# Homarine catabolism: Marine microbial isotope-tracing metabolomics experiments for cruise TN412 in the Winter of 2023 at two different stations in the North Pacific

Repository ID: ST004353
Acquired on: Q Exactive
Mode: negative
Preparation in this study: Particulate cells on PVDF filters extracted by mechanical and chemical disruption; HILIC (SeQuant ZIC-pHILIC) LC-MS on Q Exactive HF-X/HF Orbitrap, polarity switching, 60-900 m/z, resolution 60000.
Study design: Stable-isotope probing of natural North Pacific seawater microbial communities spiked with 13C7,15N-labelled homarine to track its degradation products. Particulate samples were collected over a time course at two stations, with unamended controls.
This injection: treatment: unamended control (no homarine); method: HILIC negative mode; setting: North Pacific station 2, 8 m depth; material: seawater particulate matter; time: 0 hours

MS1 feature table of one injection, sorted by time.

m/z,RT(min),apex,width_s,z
72.992,16.04,4.2e4,33,-
110.043,16.06,1.1e5,60,-
96.008,16.06,8.8e4,21,-
129.030,16.06,4.5e4,38,-
61.017,16.07,3.3e5,6,-
94.003,16.09,8.7e4,18,-
138.019,16.09,6.1e4,71,-
188.094,16.09,4.8e4,37,-
226.909,16.09,3.9e4,24,-
88.003,16.09,3.9e4,43,-
121.059,16.10,5.7e4,21,-
154.061,16.10,5.2e4,41,-
71.013,16.10,5.0e4,21,-
93.019,16.10,4.7e4,8,-
96.019,16.10,4.1e4,16,-
214.080,16.12,1.3e5,62,-
210.059,16.12,1.1e5,28,-
112.998,16.12,4.9e4,41,-
101.034,16.12,4.9e4,14,-
108.044,16.12,4.1e4,23,-
61.027,16.13,6.7e4,23,-
117.045,16.13,5.9e4,54,-
152.046,16.15,1.2e5,32,-
174.078,16.15,7.8e4,29,-
94.040,16.15,7.0e4,13,-
242.104,16.15,4.6e4,11,-
220.084,16.15,4.6e4,12,-
228.089,16.18,7.0e4,66,-
61.036,16.18,5.5e4,36,-
95.024,16.20,3.6e5,44,-
133.051,16.20,3.5e5,69,-
159.067,16.20,3.2e5,57,-
150.066,16.20,3.0e5,62,-
124.051,16.20,2.8e5,25,-
121.040,16.20,2.7e5,54,-
61.001,16.20,2.6e5,15,-
65.997,16.20,2.5e5,17,-
175.062,16.20,2.5e5,60,-
186.078,16.20,2.3e5,56,-
149.046,16.20,1.8e5,32,-
96.056,16.20,1.4e5,41,-
84.019,16.20,1.3e5,27,-
198.078,16.20,1.3e5,36,-
190.073,16.20,1.2e5,43,-
135.055,16.20,1.1e5,65,-
166.061,16.20,1.1e5,15,-
119.060,16.20,9.8e4,15,-
135.030,16.20,8.4e4,25,-
135.067,16.20,8.1e4,19,-
156.056,16.20,8.0e4,59,-
137.046,16.20,6.8e4,47,-
117.019,16.20,6.7e4,8,-
148.062,16.20,6.6e4,15,-
162.078,16.20,6.3e4,31,-
176.057,16.20,5.5e4,38,-
168.077,16.20,4.0e4,22,-
158.054,16.20,4.0e4,9,-
239.105,16.20,3.8e4,22,-
144.056,16.21,1.8e5,31,-
94.029,16.21,1.3e5,29,-
123.019,16.21,7.3e4,26,-
151.050,16.21,6.3e4,44,-
93.045,16.21,5.9e4,25,-
147.030,16.21,5.5e4,62,-
110.024,16.21,5.3e4,58,-
155.035,16.21,4.6e4,15,-
115.014,16.21,4.5e4,27,-
164.939,16.23,5.0e4,25,-
95.060,16.23,4.7e4,32,-
61.017,16.24,3.1e5,11,-
240.871,16.24,1.2e5,14,-
243.100,16.24,5.0e4,35,-
230.105,16.24,4.7e4,62,-
119.035,16.24,4.6e4,60,-
87.019,16.24,4.5e4,52,-
131.043,16.24,3.9e4,14,-
135.038,16.24,3.8e4,13,-
72.992,16.26,4.0e4,26,-
212.239,16.26,3.9e4,6,-
97.003,16.26,3.9e4,37,-
98.966,16.27,7.3e4,11,-
172.051,16.27,4.6e4,33,-
85.040,16.27,4.2e4,10,-
149.035,16.27,4.1e4,11,-
238.870,16.29,9.4e4,12,-
234.872,16.29,7.8e4,9,-
162.893,16.29,4.5e4,8,-
242.873,16.29,4.3e4,12,-
237.871,16.30,8.1e4,13,-
239.871,16.32,4.2e4,9,-
73.016,16.32,3.9e4,12,-
61.002,16.34,2.7e5,7,-
236.870,16.34,5.4e4,13,-
205.073,16.34,5.1e4,15,-
157.011,16.35,4.3e4,67,-
61.009,16.35,4.0e4,20,-
98.965,16.37,5.9e4,5,-
61.005,16.38,4.4e4,8,-
229.084,16.43,3.9e4,8,-
98.965,16.45,5.3e4,12,-
